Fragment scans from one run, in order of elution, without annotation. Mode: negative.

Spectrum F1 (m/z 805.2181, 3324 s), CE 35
over 33%: m/z 761.3177
8 to 33%: m/z 760.6483
up to 8%: m/z 773.2048,629.4161,787.3073,401.1301,563.2081,605.1712

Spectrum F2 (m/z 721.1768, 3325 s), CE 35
over 33%: m/z 677.0655
up to 8%: m/z 546.1668,327.2698,703.2633

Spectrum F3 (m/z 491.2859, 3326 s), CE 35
over 33%: m/z 449.2766,431.3532

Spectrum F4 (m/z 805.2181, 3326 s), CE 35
over 33%: m/z 761.2139
up to 8%: m/z 773.4149,783.2739

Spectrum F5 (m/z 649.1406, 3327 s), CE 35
over 33%: m/z 606.2172,631.6880,473.3499
8 to 33%: m/z 313.2208,605.1879,474.3732,627.7573,631.0048,487.0161,563.2655

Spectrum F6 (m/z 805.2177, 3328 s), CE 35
over 33%: m/z 761.1743

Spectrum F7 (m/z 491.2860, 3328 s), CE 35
over 33%: m/z 449.3636,431.3536
up to 8%: m/z 287.3100

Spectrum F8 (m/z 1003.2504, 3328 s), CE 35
over 33%: m/z 959.5669
8 to 33%: m/z 605.3574,827.4760,958.5701,985.0363,915.7166,973.3806,705.4615,603.3003,351.0054

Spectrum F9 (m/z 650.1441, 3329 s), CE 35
over 33%: m/z 606.1536,473.3226,632.4411
8 to 33%: m/z 631.4116,620.5801,313.1246,605.2358,627.8723,590.2482,614.2164

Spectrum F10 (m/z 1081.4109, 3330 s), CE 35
over 33%: m/z 1037.5758,905.3102,563.2842,919.4011
8 to 33%: m/z 1063.2627,953.4778,1033.6285,667.2167,605.3601,997.5515

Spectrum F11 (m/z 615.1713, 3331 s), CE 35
over 33%: m/z 469.1489,427.2087,471.1715,509.2827
8 to 33%: m/z 425.2015,571.0637,307.2430
up to 8%: m/z 513.0569,349.1802,597.3795

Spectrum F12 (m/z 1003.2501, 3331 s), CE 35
over 33%: m/z 959.2439
8 to 33%: m/z 985.1176,914.3877,579.4023,629.2230,648.2899,985.8269,417.1692,943.4900,677.4223

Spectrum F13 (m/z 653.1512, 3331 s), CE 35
over 33%: m/z 323.1708,315.1766,329.1269
8 to 33%: m/z 314.1023,477.1976,300.0446
up to 8%: m/z 507.3858,509.0462,491.1061,299.1184

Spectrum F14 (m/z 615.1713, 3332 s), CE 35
over 33%: m/z 470.2612,428.1709,510.1990,427.2360,469.1616
8 to 33%: m/z 472.1962,426.1779,572.1291,425.1838,471.4766

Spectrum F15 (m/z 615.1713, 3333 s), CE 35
over 33%: m/z 427.2429,469.2322,471.0918,509.2863
8 to 33%: m/z 425.2048,571.0258,307.1161
up to 8%: m/z 349.2056,513.0831,451.2081

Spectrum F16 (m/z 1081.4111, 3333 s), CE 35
over 33%: m/z 905.0005,1037.8270,1051.3354,1067.2136,1037.2097,888.3707,1021.0410
8 to 33%: m/z 935.1698,853.6843,985.4705

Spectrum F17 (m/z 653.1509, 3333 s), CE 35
over 33%: m/z 323.0653,315.1186,329.0522
8 to 33%: m/z 477.1244,314.0909,300.1607
up to 8%: m/z 608.7910,299.1266,491.1089,509.2280

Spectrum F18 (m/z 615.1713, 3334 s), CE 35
over 33%: m/z 428.2211,470.2435,427.2880,469.2565,472.2032,510.2004
8 to 33%: m/z 426.1837,572.1680,471.2410,307.1727

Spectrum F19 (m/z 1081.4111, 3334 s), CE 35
over 33%: m/z 1038.6393,1037.9318,648.0243,905.4766
8 to 33%: m/z 906.8713,465.8813,745.1442,996.0905,868.1660,855.9897

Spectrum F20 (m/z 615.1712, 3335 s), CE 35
over 33%: m/z 428.1712,470.1671,427.1855,510.3680,469.1971,472.1872
8 to 33%: m/z 426.1656,471.2662,425.1289,572.2219

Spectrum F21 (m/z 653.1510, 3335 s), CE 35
over 33%: m/z 323.0930,315.1822,329.1810
8 to 33%: m/z 300.0853,477.1607,314.1026
up to 8%: m/z 509.1221,271.0387,299.0413,609.0160

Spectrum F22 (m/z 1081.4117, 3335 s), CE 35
over 33%: m/z 1037.6149,905.4863,563.1760
8 to 33%: m/z 887.3411,635.1997,517.3314,1036.8000,581.3551,782.2684,759.7886

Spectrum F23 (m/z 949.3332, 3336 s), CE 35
over 33%: m/z 905.3371,743.2316,679.2141,907.2773
8 to 33%: m/z 757.4140,401.4435,815.0153,865.3306,375.1288,862.2226

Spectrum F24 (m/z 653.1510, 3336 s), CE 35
over 33%: m/z 323.1574,315.1369,329.0623,324.2224
8 to 33%: m/z 316.1370,330.1364,314.2362,300.0741,477.1961
up to 8%: m/z 478.2078

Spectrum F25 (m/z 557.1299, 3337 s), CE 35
over 33%: m/z 513.1265
up to 8%: m/z 471.1118,349.1492

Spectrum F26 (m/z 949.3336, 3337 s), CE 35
over 33%: m/z 905.3790,815.1491,743.3029,679.2473,865.3054
8 to 33%: m/z 757.1516,773.1565,931.4672,372.8171,375.4411

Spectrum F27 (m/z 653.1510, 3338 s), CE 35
over 33%: m/z 323.1431,315.1204,329.1415,324.2176
8 to 33%: m/z 330.2151,316.1479,300.0957
up to 8%: m/z 477.1642,478.1003,314.0834

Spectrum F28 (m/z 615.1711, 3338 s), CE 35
over 33%: m/z 471.1877,473.2346,429.1464,427.1801,599.3410,428.2170
8 to 33%: m/z 470.3690,515.2121,511.3706,555.2796

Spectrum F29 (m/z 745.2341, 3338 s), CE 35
over 33%: m/z 545.1194,269.0582
8 to 33%: m/z 563.1575,475.2798
up to 8%: m/z 701.3829

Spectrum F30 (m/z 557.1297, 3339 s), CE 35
over 33%: m/z 513.0500
up to 8%: m/z 471.1735,349.2308

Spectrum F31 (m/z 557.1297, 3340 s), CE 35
over 33%: m/z 513.0814
8 to 33%: m/z 514.2225
up to 8%: m/z 349.1850

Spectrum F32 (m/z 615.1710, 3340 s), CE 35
over 33%: m/z 471.2250,429.2623,473.2458,427.0137
8 to 33%: m/z 511.3314,428.1340,515.1630,470.1569,599.3464,555.2582

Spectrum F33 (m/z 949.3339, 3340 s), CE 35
over 33%: m/z 815.1964,905.2297,743.1440,679.0571
8 to 33%: m/z 757.2123,795.3376,863.4691,609.1307,823.2915,739.0892

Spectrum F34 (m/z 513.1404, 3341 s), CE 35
over 33%: m/z 349.0768,163.0397,469.2655
up to 8%: m/z 325.1584,187.1700

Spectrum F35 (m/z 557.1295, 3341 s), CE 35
over 33%: m/z 513.1229
up to 8%: m/z 471.1934,349.1891

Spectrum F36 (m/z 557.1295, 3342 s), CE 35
over 33%: m/z 513.0819
8 to 33%: m/z 514.1292

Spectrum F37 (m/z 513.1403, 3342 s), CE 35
over 33%: m/z 349.2184,162.9637,469.2021
up to 8%: m/z 325.1554

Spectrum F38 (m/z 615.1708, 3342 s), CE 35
over 33%: m/z 471.2099,473.1562,429.1680,427.2650
8 to 33%: m/z 515.2288,470.3476,511.2401,428.2127,555.1735,469.2224

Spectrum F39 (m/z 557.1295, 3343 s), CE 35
over 33%: m/z 513.0941,514.1644

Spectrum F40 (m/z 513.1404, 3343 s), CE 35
over 33%: m/z 349.1195,162.9630,469.2217
up to 8%: m/z 325.1863

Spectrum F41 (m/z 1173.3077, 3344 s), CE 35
over 33%: m/z 738.3856,898.8182,675.3394,546.3940,625.2379,993.6246,950.4612,1131.3145

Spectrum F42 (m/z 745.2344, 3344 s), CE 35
over 33%: m/z 545.2070,269.2054
8 to 33%: m/z 563.1532,475.2537

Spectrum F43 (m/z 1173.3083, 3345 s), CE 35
over 33%: m/z 1155.0421,669.3569,975.1401,1047.2716,787.2122

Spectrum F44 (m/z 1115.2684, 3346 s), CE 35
over 33%: m/z 985.8344,1029.6517,709.2083,715.6988,863.7327
8 to 33%: m/z 1097.1997

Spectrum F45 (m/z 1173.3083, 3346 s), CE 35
over 33%: m/z 1155.4406,1051.8875,997.4807,998.4653,801.1882,1084.8618
8 to 33%: m/z 1029.9722,404.4338,1114.9099,1093.9382

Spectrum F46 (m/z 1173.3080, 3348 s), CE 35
over 33%: m/z 1155.2505,1043.0684,997.4312,1084.1383,547.4054,560.4781,1010.5408,878.9701,1042.3345,1040.9824

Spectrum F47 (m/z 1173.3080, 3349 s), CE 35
over 33%: m/z 610.2863,1044.3252,1054.6958,616.6782,1129.9156,849.2170,1085.9707
8 to 33%: m/z 1156.6217

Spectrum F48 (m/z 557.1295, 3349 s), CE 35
over 33%: m/z 515.1379
up to 8%: m/z 513.1757

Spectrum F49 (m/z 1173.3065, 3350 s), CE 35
over 33%: m/z 1044.2252,899.3251,860.3362,1130.2201,1083.9565,1114.2933,653.2606,997.6125
8 to 33%: m/z 922.1089,1087.8268

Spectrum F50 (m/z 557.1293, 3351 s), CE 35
over 33%: m/z 515.2149
8 to 33%: m/z 514.4656
up to 8%: m/z 513.1724

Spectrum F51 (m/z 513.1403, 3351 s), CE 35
over 33%: m/z 349.0926,162.9769,350.1872,470.1770,469.2867
8 to 33%: m/z 163.9922
up to 8%: m/z 187.0705,325.2158,326.2056

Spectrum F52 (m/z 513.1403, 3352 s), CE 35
over 33%: m/z 349.1638,162.9800,350.1256,470.2158,469.2438
8 to 33%: m/z 164.0987
up to 8%: m/z 325.2190

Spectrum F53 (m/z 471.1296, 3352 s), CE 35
over 33%: m/z 307.1197,163.1048,427.1867
up to 8%: m/z 144.9682,350.1976

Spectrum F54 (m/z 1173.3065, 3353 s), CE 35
over 33%: m/z 1131.5115
8 to 33%: m/z 1087.0117,695.2880,1070.2593,1042.8374,1013.7542
up to 8%: m/z 1157.0543,647.3123,891.7299,616.7444

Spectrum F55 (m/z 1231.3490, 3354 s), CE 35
over 33%: m/z 1186.8379,1213.3877,1055.1572,1037.4744
8 to 33%: m/z 1069.7061,853.1136,779.4030,1046.8934,1211.7756,479.2315

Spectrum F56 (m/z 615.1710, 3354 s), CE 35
over 33%: m/z 427.1671,469.1319,471.1913
8 to 33%: m/z 509.1765,425.2319,571.0855,307.1276
up to 8%: m/z 513.1028,451.2345,349.1647

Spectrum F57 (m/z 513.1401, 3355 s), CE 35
over 33%: m/z 349.1675,162.9834,470.1862,350.2241,469.2001
8 to 33%: m/z 164.0792
up to 8%: m/z 325.1345,187.0322

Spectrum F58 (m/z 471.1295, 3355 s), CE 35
over 33%: m/z 307.0765,163.0348,427.1417
8 to 33%: m/z 145.0829
up to 8%: m/z 350.0862,349.2345

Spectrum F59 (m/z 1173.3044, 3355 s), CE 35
over 33%: m/z 482.4886,998.5072,948.1907,902.0674,1131.6884,1044.8677,471.3922,879.6665,1086.6956
8 to 33%: m/z 781.2402

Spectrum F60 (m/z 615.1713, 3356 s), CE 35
over 33%: m/z 427.1829,469.2425,471.1070
8 to 33%: m/z 509.1914,425.2448,307.1844,571.1972
up to 8%: m/z 512.9876,349.2217,451.1556

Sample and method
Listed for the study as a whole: Petroselinum crispum, blank sample
MS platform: LTQ-FT (Thermo Fisher Scientific)
Sample: tissue: shoot; treatment: greenhouse grown; cultivar: Paramount; organism: Petroselinum crispum
Title: LC-MS analysis of parsley
